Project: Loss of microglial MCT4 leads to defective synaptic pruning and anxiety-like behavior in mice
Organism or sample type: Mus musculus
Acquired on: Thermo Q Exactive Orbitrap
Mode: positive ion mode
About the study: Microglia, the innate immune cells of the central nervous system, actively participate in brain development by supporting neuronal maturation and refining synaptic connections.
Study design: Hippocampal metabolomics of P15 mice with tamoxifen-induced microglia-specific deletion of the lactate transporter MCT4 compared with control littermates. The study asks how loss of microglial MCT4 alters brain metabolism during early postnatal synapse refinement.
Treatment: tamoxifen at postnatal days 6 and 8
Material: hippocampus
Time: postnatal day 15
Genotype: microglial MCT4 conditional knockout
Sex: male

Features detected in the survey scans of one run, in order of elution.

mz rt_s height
211.169 25 2.9e4
193.123 25 2.8e4
125.003 25 3.8e4
97.029 25 3.4e4
130.050 25 3.1e4
197.154 25 3.0e4
135.946 25 2.9e4
82.014 25 2.7e4
154.942 25 2.6e4
154.985 25 1.4e5
141.953 25 5.6e4
184.990 25 5.4e4
231.971 25 3.5e4
272.919 25 3.4e4
348.071 25 3.1e4
133.975 26 1.0e5
107.529 26 8.8e4
131.980 26 5.9e4
282.905 26 4.7e4
136.076 26 4.5e4
181.015 26 4.2e4
220.891 26 4.1e4
181.084 26 3.9e4
232.928 26 3.8e4
382.837 26 3.8e4
131.997 26 3.4e4
211.132 26 3.4e4
194.022 26 2.9e4
287.980 26 2.6e4
225.132 26 2.5e4
132.531 26 4.3e4
323.888 26 3.9e4
104.532 26 3.4e4
188.458 26 5.6e4
225.996 26 4.2e4
122.097 26 3.6e4
98.961 26 3.5e4
161.974 26 3.3e4
117.970 26 3.0e4
98.509 27 1.4e5
113.036 27 5.4e4
153.128 27 3.1e4
110.016 27 1.6e5
98.507 27 4.8e4
200.991 27 3.3e4
111.541 28 2.1e5
110.009 28 4.4e4
87.055 28 3.4e4
78.501 28 3.4e4
143.107 28 3.3e4
275.938 28 3.1e4
100.033 28 2.0e5
100.051 28 5.0e4
296.971 28 4.0e4
140.982 28 3.9e4
183.138 28 3.8e4
111.537 28 3.4e4
209.154 28 2.9e4
125.972 28 2.8e4
90.529 28 9.5e4
133.975 28 7.7e4
112.510 28 4.1e4
211.170 28 3.7e4
275.960 28 3.4e4
129.091 29 4.1e4
391.284 29 3.9e4
106.992 29 3.7e4
151.983 29 3.2e4
100.112 29 3.0e4
118.065 29 2.7e4
110.017 30 1.6e5
157.029 30 5.0e4
97.534 30 3.6e4
100.529 30 3.4e4
127.112 30 3.3e4
172.953 30 2.5e4
113.960 30 1.5e5
98.060 30 2.4e4
88.525 30 4.5e4
125.003 31 4.5e4
241.216 31 4.0e4
224.996 31 3.8e4
141.979 31 3.2e4
168.010 31 2.9e4
171.138 31 2.8e4
97.029 31 2.8e4
68.993 31 3.4e5
188.458 31 4.0e4
97.040 31 2.9e4
225.132 31 2.8e4
137.060 31 2.8e4
124.544 31 2.7e4
157.123 31 3.0e4
94.521 32 3.5e4
161.974 32 2.5e4
105.520 32 5.4e4
129.091 32 3.6e4
89.071 32 3.4e4
86.006 32 3.3e4
132.066 32 2.9e4
249.970 32 2.6e4
125.964 33 6.7e4
154.996 33 1.7e5
111.023 33 8.6e4
116.524 33 3.9e4
154.984 33 1.9e5
131.969 33 6.1e4
101.509 33 5.4e4
226.017 33 4.3e4
131.979 33 4.1e4
127.972 33 4.1e4
323.888 33 3.6e4
120.015 33 3.2e4
93.602 34 1.2e5
85.089 34 8.4e4
130.978 34 8.0e4
305.148 34 7.4e4
100.014 34 7.2e4
112.520 34 5.6e4
98.961 34 4.6e4
184.486 34 4.2e4
140.952 34 3.9e4
150.015 34 3.7e4
77.999 34 6.7e5
287.889 34 6.2e5
328.916 34 4.4e5
88.509 34 3.7e5
208.087 34 3.1e5
112.112 34 2.4e5
153.994 34 2.3e5
90.507 34 1.7e5
133.975 34 1.6e5
265.145 34 8.0e4
131.534 34 7.8e4
160.181 34 7.8e4
154.999 34 7.1e4
173.001 34 6.1e4
166.991 34 5.4e4
212.001 34 5.3e4
318.887 34 5.0e4
269.921 34 4.9e4
150.996 34 4.8e4
139.999 34 4.7e4
125.973 34 4.4e4
142.991 34 3.9e4
82.519 34 3.4e4
68.994 34 3.8e5
202.228 34 2.1e5
154.985 34 1.9e5
65.073 34 1.6e5
73.586 34 1.3e5
210.085 34 1.3e5
182.977 34 1.3e5
73.531 34 1.2e5
168.920 34 9.7e4
158.973 34 9.5e4
182.978 34 8.8e4
314.850 34 7.6e4
331.915 34 6.9e4
326.920 34 6.6e4
188.212 34 6.4e4
382.837 34 5.1e4
101.618 34 4.6e4
170.961 34 3.9e4
235.960 34 3.8e4
339.861 34 3.3e4
112.520 35 7.3e4
187.964 35 4.7e4
129.959 35 4.6e4
218.223 35 7.4e4
74.032 35 5.8e5
91.543 35 5.8e5
265.016 35 5.0e5
192.062 35 4.8e5
169.046 35 4.8e5
296.966 35 4.4e5
111.010 35 3.6e5
114.558 35 3.0e5
94.042 35 2.9e5
94.048 35 2.7e5
165.067 35 2.0e5
105.003 35 1.9e5
92.541 35 1.3e5
157.046 35 1.2e5
96.535 35 1.2e5
139.527 35 1.0e5
155.502 35 9.9e4
280.993 35 9.6e4
257.977 35 9.2e4
94.040 35 8.2e4
68.982 35 7.7e4
181.015 35 4.3e4
74.531 36 7.2e5
255.939 36 6.7e5
95.546 36 5.8e5
242.000 36 4.7e5
203.007 36 4.1e5
94.048 36 3.3e5
103.050 36 2.8e5
149.598 36 2.2e5
